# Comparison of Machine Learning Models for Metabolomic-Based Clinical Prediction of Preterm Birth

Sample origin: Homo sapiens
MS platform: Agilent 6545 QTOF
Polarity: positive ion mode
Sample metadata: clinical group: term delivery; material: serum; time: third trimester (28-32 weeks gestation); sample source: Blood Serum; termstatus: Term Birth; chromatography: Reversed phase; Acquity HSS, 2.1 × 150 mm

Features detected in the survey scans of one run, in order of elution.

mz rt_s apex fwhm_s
419.194 351 2.1e3 4
235.092 351 1.7e3 7
217.589 351 1.5e3 4
281.097 351 1.4e3 5
263.057 351 1.3e3 4
403.228 351 9.3e2 4
131.929 351 7.2e2 4
456.141 351 6.2e2 4
533.187 351 5.5e2 4
309.160 351 4.6e2 4
376.238 351 4.5e2 7
343.067 352 2.5e3 4
219.089 352 1.7e3 4
71.085 352 1.5e3 8
161.065 352 1.3e3 10
107.966 352 8.9e2 3
345.157 352 8.0e2 4
432.163 352 7.1e2 4
314.148 352 7.0e2 4
203.065 352 6.6e2 3
192.131 352 6.4e2 4
426.215 352 6.0e2 3
312.650 352 4.8e2 4
375.004 352 4.4e2 4
339.095 352 6.4e2 4
581.349 353 2.2e3 8
375.234 353 3.0e3 8
329.193 353 1.3e3 6
237.109 353 9.8e2 6
156.068 353 1.1e3 10
196.131 353 8.5e2 3
285.066 353 4.8e2 8
283.151 354 1.5e3 5
223.094 354 4.5e2 9
239.125 354 2.2e3 5
290.045 354 8.0e2 7
123.081 355 1.0e3 4
281.135 355 5.3e2 21
207.099 355 2.8e3 10
172.028 355 1.7e3 6
136.056 355 1.7e3 6
112.991 355 6.9e2 7
156.138 355 1.6e3 4
355.126 356 1.4e3 3
301.117 356 5.0e2 2
229.141 356 1.6e3 4
374.214 356 8.6e2 6
626.378 356 4.5e2 8
161.097 356 4.4e2 3
222.147 357 5.3e2 3
233.078 357 3.2e3 3
179.104 357 1.3e3 4
273.167 357 1.1e3 3
223.130 358 2.0e3 4
152.016 358 6.8e2 3
551.302 358 5.4e2 8
625.375 358 1.5e3 7
220.131 358 4.9e2 5
195.099 359 1.4e3 6
209.078 359 9.2e2 4
310.200 360 8.4e2 4
139.112 360 5.9e2 4
277.144 360 5.2e2 10
144.138 360 2.6e3 4
287.182 360 1.2e3 7
595.328 360 4.7e2 7
224.127 361 5.1e2 6
240.099 361 5.1e2 3
288.216 361 1.6e3 3
669.401 361 8.2e2 7
295.151 362 9.3e2 18
280.019 363 7.8e2 3
257.136 363 4.8e2 10
271.150 363 1.8e3 8
181.122 363 1.2e3 4
346.196 363 5.4e2 8
142.122 363 4.6e2 5
321.130 364 7.2e2 5
177.148 364 1.2e3 4
101.096 364 4.9e2 3
368.209 365 7.7e2 6
261.102 365 9.5e2 4
108.051 365 5.8e2 4
247.153 365 1.4e3 5
309.130 365 8.9e2 6
128.564 365 7.7e2 4
285.101 365 6.8e2 4
163.568 366 1.9e3 4
291.117 366 1.4e3 5
265.141 366 1.0e3 17
143.054 366 4.6e2 4
317.192 366 6.0e2 4
222.045 367 5.8e2 3
237.146 367 1.3e3 6
239.162 367 1.5e3 4
390.221 367 5.6e2 8
239.088 367 5.6e2 3
244.026 367 5.1e2 3
245.186 368 3.0e3 3
297.167 368 5.3e2 24
141.554 369 7.8e2 4
339.177 369 5.5e2 5
239.125 369 4.7e2 11
433.239 369 4.5e2 12
225.110 369 1.0e3 4
185.117 369 5.3e2 4
224.081 369 4.4e2 2
296.148 370 4.5e2 6
202.099 370 1.1e3 4
412.234 370 4.5e2 8
226.217 370 9.6e2 3
182.118 370 5.9e2 3
285.095 371 1.1e3 4
343.171 371 5.1e2 4
477.265 371 5.0e2 9
303.120 372 1.4e3 4
347.159 372 6.9e2 3
211.094 372 6.2e2 4
399.198 372 6.5e2 4
125.096 372 4.9e2 4
299.146 374 1.0e3 4
238.108 374 8.9e2 4
236.128 374 9.4e2 4
233.114 374 7.4e2 12
361.219 374 4.8e2 3
357.187 375 2.3e3 4
241.140 375 1.8e3 5
596.368 375 7.7e2 9
325.161 375 6.6e2 8
239.162 375 2.0e3 4
237.109 377 1.7e3 5
197.078 377 1.2e3 4
521.291 377 5.8e2 10
225.146 377 7.1e2 4
183.149 377 6.6e2 4
144.138 378 2.5e3 4
186.149 378 5.2e2 4
264.157 378 1.2e3 4
267.120 379 1.4e3 4
279.156 379 7.2e2 16
291.119 379 5.7e2 4
247.130 379 4.4e2 3
105.033 379 6.7e2 4
639.391 379 2.5e3 8
243.157 379 9.4e2 4
223.094 379 7.1e2 4
302.032 380 5.3e2 3
369.186 380 4.8e2 13
261.110 380 2.3e3 4
117.069 381 5.3e2 4
363.216 381 1.4e3 3
565.318 381 5.3e2 10
177.090 381 5.3e2 3
353.203 382 1.0e3 8
323.146 382 6.5e2 13
215.104 382 4.8e2 2
78.997 382 4.5e2 24
683.417 383 1.2e3 8
235.130 383 1.2e3 9
209.114 383 1.4e3 4
252.156 383 1.2e3 4
235.094 383 8.1e2 4
197.115 384 8.4e2 4
222.146 384 2.5e3 9
157.077 384 1.4e3 4
88.509 384 6.8e2 15
357.187 385 3.2e3 3
727.443 385 6.4e2 9
375.216 385 1.3e3 8
255.193 385 1.3e3 3
355.171 385 5.1e2 5
121.088 386 6.3e2 4
337.162 386 1.9e3 4
265.104 386 6.0e2 6
122.096 386 3.0e3 4
144.138 386 1.7e3 4
293.195 386 9.6e2 5
293.135 387 1.0e3 8
249.109 387 6.7e2 8
329.156 387 9.1e2 8
243.157 387 1.5e3 4
390.253 387 9.7e2 7
311.182 387 4.8e2 22
195.099 388 2.0e3 5
397.229 388 1.1e3 9
192.107 388 4.3e2 16
279.119 389 6.4e2 5
227.125 389 5.3e2 6
177.007 389 5.2e2 78
246.243 389 1.5e3 4
419.242 389 1.0e3 8
340.208 389 1.3e3 3
241.104 389 1.2e3 3
433.276 390 1.5e3 9
241.177 390 7.2e2 4
329.135 390 4.5e2 4
501.301 390 5.8e2 6
216.196 391 4.9e2 3
477.302 391 2.5e3 9
214.143 391 1.8e3 3
